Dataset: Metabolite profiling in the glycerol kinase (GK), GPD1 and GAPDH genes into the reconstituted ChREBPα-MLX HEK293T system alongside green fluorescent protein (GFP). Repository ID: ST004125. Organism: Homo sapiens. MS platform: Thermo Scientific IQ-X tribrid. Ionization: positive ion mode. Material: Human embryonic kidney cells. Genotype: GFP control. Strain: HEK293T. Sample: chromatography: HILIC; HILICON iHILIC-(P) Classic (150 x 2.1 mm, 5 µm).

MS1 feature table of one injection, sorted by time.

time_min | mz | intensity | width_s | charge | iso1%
9.14 | 228.117 | 3.6e4 | 16 | - | -
9.17 | 318.042 | 1.7e5 | 8 | - | -
9.17 | 338.103 | 8.5e4 | 8 | - | -
9.17 | 186.017 | 3.8e4 | 6 | - | -
9.19 | 290.147 | 6.1e4 | 9 | - | -
9.19 | 463.096 | 5.5e4 | 8 | - | -
9.22 | 291.131 | 2.8e5 | 8 | 1 | 12
9.22 | 266.056 | 7.0e4 | 17 | - | -
9.22 | 250.082 | 6.4e4 | 17 | - | -
9.22 | 234.078 | 5.2e4 | 16 | - | -
9.24 | 364.066 | 4.5e5 | 8 | 1 | 9
9.24 | 100.112 | 1.5e5 | 47 | - | -
9.24 | 188.176 | 8.2e4 | 20 | - | -
9.24 | 152.057 | 5.2e4 | 8 | - | -
9.24 | 903.568 | 4.9e4 | 17 | - | -
9.24 | 903.735 | 4.7e4 | 6 | - | -
9.24 | 332.075 | 4.4e4 | 13 | - | -
9.27 | 538.085 | 1.0e5 | 8 | - | -
9.27 | 426.092 | 4.7e4 | 8 | - | -
9.27 | 996.612 | 4.4e4 | 18 | - | -
9.32 | 348.141 | 6.0e5 | 6 | 1 | 13
9.32 | 132.102 | 4.5e5 | 158 | - | -
9.32 | 158.027 | 3.5e5 | 6 | - | -
9.32 | 88.112 | 3.4e5 | 12 | 1 | 5
9.32 | 303.048 | 3.4e5 | 6 | - | -
9.32 | 830.342 | 2.2e5 | 14 | 3 | 143
9.32 | 766.855 | 2.1e5 | 8 | - | -
9.32 | 830.927 | 2.0e5 | 8 | - | -
9.32 | 334.125 | 1.8e5 | 6 | - | -
9.32 | 190.108 | 1.8e5 | 25 | - | -
9.32 | 766.701 | 1.8e5 | 9 | - | -
9.32 | 375.116 | 1.5e5 | 6 | - | -
9.32 | 194.118 | 1.4e5 | 48 | - | -
9.32 | 417.163 | 1.4e5 | 9 | - | -
9.32 | 311.971 | 1.3e5 | 6 | - | -
9.32 | 678.018 | 1.3e5 | 6 | - | -
9.32 | 306.077 | 1.2e5 | 22 | - | -
9.32 | 712.081 | 9.6e4 | 11 | - | -
9.32 | 767.010 | 9.3e4 | 8 | - | -
9.32 | 712.153 | 9.2e4 | 11 | - | -
9.32 | 119.090 | 9.1e4 | 47 | - | -
9.32 | 295.997 | 8.6e4 | 8 | - | -
9.32 | 260.186 | 8.6e4 | 25 | - | -
9.32 | 352.093 | 8.0e4 | 8 | - | -
9.32 | 442.966 | 7.7e4 | 6 | - | -
9.32 | 712.010 | 7.7e4 | 9 | - | -
9.32 | 207.124 | 7.7e4 | 48 | - | -
9.32 | 105.074 | 7.0e4 | 44 | - | -
9.32 | 272.154 | 6.4e4 | 8 | - | -
9.32 | 767.087 | 6.3e4 | 9 | - | -
9.32 | 362.120 | 6.2e4 | 6 | - | -
9.32 | 283.123 | 5.7e4 | 42 | - | -
9.32 | 359.086 | 5.2e4 | 8 | - | -
9.32 | 149.024 | 5.1e4 | 45 | - | -
9.32 | 712.225 | 5.0e4 | 9 | - | -
9.32 | 290.241 | 4.9e4 | 53 | - | -
9.32 | 219.098 | 4.9e4 | 27 | - | -
9.32 | 834.372 | 4.4e4 | 17 | - | -
9.32 | 313.177 | 4.2e4 | 11 | - | -
9.32 | 143.082 | 4.1e4 | 234 | - | -
9.32 | 111.092 | 4.0e4 | 50 | - | -
9.32 | 767.164 | 3.8e4 | 6 | - | -
9.35 | 225.016 | 4.5e5 | 8 | - | -
9.35 | 261.037 | 4.3e5 | 6 | - | -
9.35 | 830.426 | 4.1e5 | 9 | - | -
9.35 | 830.509 | 4.0e5 | 11 | - | -
9.35 | 830.593 | 4.0e5 | 8 | - | -
9.35 | 243.027 | 2.9e5 | 8 | - | -
9.35 | 127.039 | 2.5e5 | 8 | - | -
9.35 | 905.918 | 2.5e5 | 8 | - | -
9.35 | 278.064 | 2.1e5 | 6 | - | -
9.35 | 830.843 | 1.9e5 | 11 | - | -
9.35 | 377.168 | 1.7e5 | 6 | - | -
9.35 | 766.933 | 1.6e5 | 8 | - | -
9.35 | 766.779 | 1.6e5 | 9 | - | -
9.35 | 442.148 | 1.5e5 | 6 | 1 | 21
9.35 | 427.096 | 1.5e5 | 8 | - | -
9.35 | 766.625 | 1.4e5 | 8 | - | -
9.35 | 207.006 | 1.3e5 | 8 | - | -
9.35 | 830.258 | 1.3e5 | 9 | 2 | 142
9.35 | 766.547 | 1.3e5 | 8 | - | -
9.35 | 98.984 | 1.1e5 | 8 | - | -
9.35 | 906.373 | 9.8e4 | 12 | - | -
9.35 | 295.151 | 9.4e4 | 16 | - | -
9.35 | 906.283 | 9.4e4 | 12 | - | -
9.35 | 905.736 | 9.3e4 | 14 | - | -
9.35 | 333.059 | 8.6e4 | 6 | - | -
9.35 | 766.470 | 7.8e4 | 12 | - | -
9.35 | 347.091 | 7.3e4 | 5 | - | -
9.35 | 831.095 | 6.6e4 | 11 | - | -
9.35 | 905.645 | 6.6e4 | 14 | - | -
9.35 | 298.994 | 6.6e4 | 6 | - | -
9.35 | 311.091 | 6.2e4 | 6 | - | -
9.35 | 830.175 | 5.6e4 | 14 | 1 | 63
9.35 | 234.109 | 4.6e4 | 8 | - | -
9.35 | 996.308 | 4.3e4 | 9 | 2 | 73
9.35 | 996.209 | 4.0e4 | 11 | 2 | 146
9.35 | 468.006 | 3.9e4 | 6 | - | -
9.37 | 906.010 | 2.2e5 | 9 | - | -
9.37 | 906.192 | 1.9e5 | 9 | - | -
